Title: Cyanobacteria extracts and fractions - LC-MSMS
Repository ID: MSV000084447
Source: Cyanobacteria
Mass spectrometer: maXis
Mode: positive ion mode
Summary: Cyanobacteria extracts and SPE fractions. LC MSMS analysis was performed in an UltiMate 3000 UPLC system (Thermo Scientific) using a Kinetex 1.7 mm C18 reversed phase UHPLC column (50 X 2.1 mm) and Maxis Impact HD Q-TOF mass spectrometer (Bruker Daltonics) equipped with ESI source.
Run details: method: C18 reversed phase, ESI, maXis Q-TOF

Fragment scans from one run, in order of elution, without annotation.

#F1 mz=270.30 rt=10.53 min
270.30 100
186.20 38
226.23 10
184.18 4
227.24 4
254.23 3
268.25 3
148.06 3
230.24 3
184.87 3
204.04 2

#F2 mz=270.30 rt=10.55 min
270.30 100
186.20 34
226.24 18
184.19 7
102.10 6
187.20 5
254.23 5
227.24 4
133.96 4
97.07 3
185.19 3

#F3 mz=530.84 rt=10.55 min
158.94 100
226.94 60
90.95 35
120.96 8
189.03 6
200.93 6
465.01 5
261.09 4
196.97 4
223.94 3
134.97 3
191.01 3
175.01 3
323.15 3

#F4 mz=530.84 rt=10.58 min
158.94 100
226.93 39
90.95 39
161.00 5
261.02 4
325.02 4
134.98 4
189.03 4
190.90 4
159.95 3
257.02 3
191.01 3

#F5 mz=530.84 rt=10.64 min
158.94 100
226.93 79
90.95 66
189.00 8
120.96 6
191.01 6
200.93 4
132.96 4
395.20 4
252.86 4
228.94 4

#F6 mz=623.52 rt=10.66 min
623.52 100
540.00 17
226.93 9
477.99 7
158.94 6
558.02 6
216.91 5
90.95 3
475.99 3
455.98 3
393.96 3
415.97 3
329.95 3
413.96 2
200.93 2
541.00 2
457.98 2
287.94 2
218.91 2
292.91 2
204.96 2
125.97 2

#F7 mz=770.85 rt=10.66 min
226.93 100
362.92 27
294.93 16
158.94 16
227.94 10
430.91 8
770.63 7
254.89 3
90.95 3
296.98 2
200.93 2
134.98 2
216.90 2
339.18 2

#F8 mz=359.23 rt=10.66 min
359.23 100
90.95 50
158.94 24
226.94 18
357.20 7
156.97 7
222.96 6
137.11 5

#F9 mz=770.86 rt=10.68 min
226.93 100
362.92 28
430.91 17
158.94 17
770.63 16
90.95 10
294.92 9
227.94 5
200.93 5
500.99 4
296.98 3
159.95 3
216.90 3
363.92 3
498.91 2
268.99 2
379.20 2

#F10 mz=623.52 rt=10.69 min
623.52 100
540.00 57
226.94 31
477.99 23
158.94 18
216.91 14
558.02 13
393.97 10
475.99 8
541.01 8
331.94 8
218.91 7
351.95 7
90.95 6
455.99 6
413.98 5
457.98 5
415.96 5
395.96 5
621.42 4
204.95 4
148.96 4

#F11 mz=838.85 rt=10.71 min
226.94 100
362.92 38
430.90 22
158.94 22
294.93 16
498.90 7
431.91 4
566.89 4
227.94 3
432.91 3
90.95 3
295.01 3
216.91 2
398.99 2
771.67 2
836.59 2
302.95 2
404.90 2
486.95 2
465.01 2
769.03 2

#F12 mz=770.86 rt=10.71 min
226.93 100
362.92 29
158.94 19
430.91 10
770.63 6
227.94 5
200.93 4
90.95 4
294.93 3
497.01 3
431.92 2
292.95 2
433.00 2
503.04 2
296.98 2
297.98 2
252.86 2

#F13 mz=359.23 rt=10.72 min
359.23 100
158.94 56
90.95 53
357.19 16
226.94 12
301.16 8
156.96 7

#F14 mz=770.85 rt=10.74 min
226.94 100
362.92 20
158.94 14
430.91 13
294.93 7
90.95 5
770.62 4
200.93 4
227.94 3
767.61 3
231.09 2
434.95 2
216.90 2
328.98 2
134.98 2
729.03 2
175.01 2
428.99 2
437.18 2
140.95 2
500.97 2

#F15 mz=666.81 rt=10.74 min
226.94 100
158.94 44
294.93 11
90.95 9
200.93 6
132.96 4
227.94 4
665.27 4
325.02 3
663.37 3
311.29 3
231.08 3
292.95 3
362.91 3
261.06 3
172.99 3
268.94 3
663.45 2

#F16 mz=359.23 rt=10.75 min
359.23 100
90.95 66
158.94 39
222.96 9
156.96 8
357.19 6
184.96 5
229.06 5

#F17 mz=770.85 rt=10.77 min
226.94 100
158.94 30
362.92 22
294.93 13
430.91 11
90.95 6
227.94 6
431.91 4
292.95 3
156.97 3
204.04 3
200.94 3
498.89 2

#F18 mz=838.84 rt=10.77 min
226.94 100
362.92 47
430.91 29
294.93 12
158.94 11
498.90 11
200.93 5
227.94 5
566.90 4
497.04 4
431.90 3
233.02 2
296.98 2
565.01 2
634.87 2

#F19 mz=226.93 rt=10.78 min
90.95 100
184.19 21
116.95 18
158.94 16
114.93 8
189.09 8
126.94 7
116.92 7
118.94 7
139.97 6
101.94 6
76.90 5
119.94 5
204.99 5

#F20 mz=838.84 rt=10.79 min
226.93 100
362.92 39
430.91 29
158.94 14
294.93 12
498.90 7
227.94 5
216.90 4
200.93 4
404.91 3
364.92 3
336.91 3
372.99 3
90.95 3
226.88 3
432.92 3
431.90 2
184.87 2
218.90 2
432.97 2
500.95 2
250.87 2

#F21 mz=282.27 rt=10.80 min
240.26 100
95.06 32
83.05 28
282.26 25
220.85 21
223.08 17

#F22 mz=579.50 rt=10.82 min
579.49 100
158.94 6
282.27 5
226.94 4
299.29 3
238.94 3
579.34 2
90.95 2
577.34 2
170.01 2
104.97 2
375.13 2
537.54 2
242.91 2
538.52 1
174.92 1
576.40 1
281.28 1

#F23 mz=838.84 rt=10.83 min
226.94 100
362.92 32
430.91 28
294.92 13
158.94 13
227.94 6
498.91 6
566.89 4
132.96 3
431.91 2
292.95 2
434.95 2
216.90 2
423.15 2
363.00 2

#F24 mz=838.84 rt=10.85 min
226.93 100
362.92 35
430.91 25
158.94 17
294.93 14
363.93 7
498.91 6
200.93 6
431.91 4
296.98 4
123.02 3
292.95 3
336.93 2
636.94 2
365.01 2
161.00 2
404.91 2
567.88 2
64.95 2
90.95 2
216.91 2
525.84 2

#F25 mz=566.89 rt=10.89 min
226.93 100
158.94 81
90.95 27
362.92 4
156.96 3
160.99 3
294.93 3
310.30 3
282.26 2
296.98 2
227.94 2
567.25 2
295.02 2
365.16 1
564.60 1
159.94 1
284.28 1
566.63 1
140.95 1
295.07 1
496.03 1
228.94 1

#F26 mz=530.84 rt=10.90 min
158.94 100
226.93 66
90.95 41
188.99 5
159.95 5
465.18 4
257.10 4
444.31 4
191.01 3
240.85 3

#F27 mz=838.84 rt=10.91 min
226.94 100
362.92 39
430.91 21
158.94 11
498.90 10
294.93 6
227.94 5
566.89 4
90.95 4
292.95 3
363.92 3
431.92 3
216.90 3
200.94 2
140.04 2
368.06 2
351.21 2
184.96 2

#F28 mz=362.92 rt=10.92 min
90.95 100
158.94 61
226.93 15
360.24 5
361.14 4
156.96 3
361.19 3
159.95 2
179.12 2
91.95 2
363.16 1
319.04 1

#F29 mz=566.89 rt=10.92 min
226.93 100
158.94 69
90.95 19
227.94 3
282.28 3
228.94 2
310.30 2
156.97 2
159.95 2
264.26 2
161.00 2
564.61 1
363.18 1
228.99 1
564.54 1
297.99 1
305.09 1
294.92 1
362.93 1

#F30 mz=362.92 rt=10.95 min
90.95 100
158.94 55
226.93 24
161.00 5
91.95 3
361.14 3
360.23 2
227.01 2
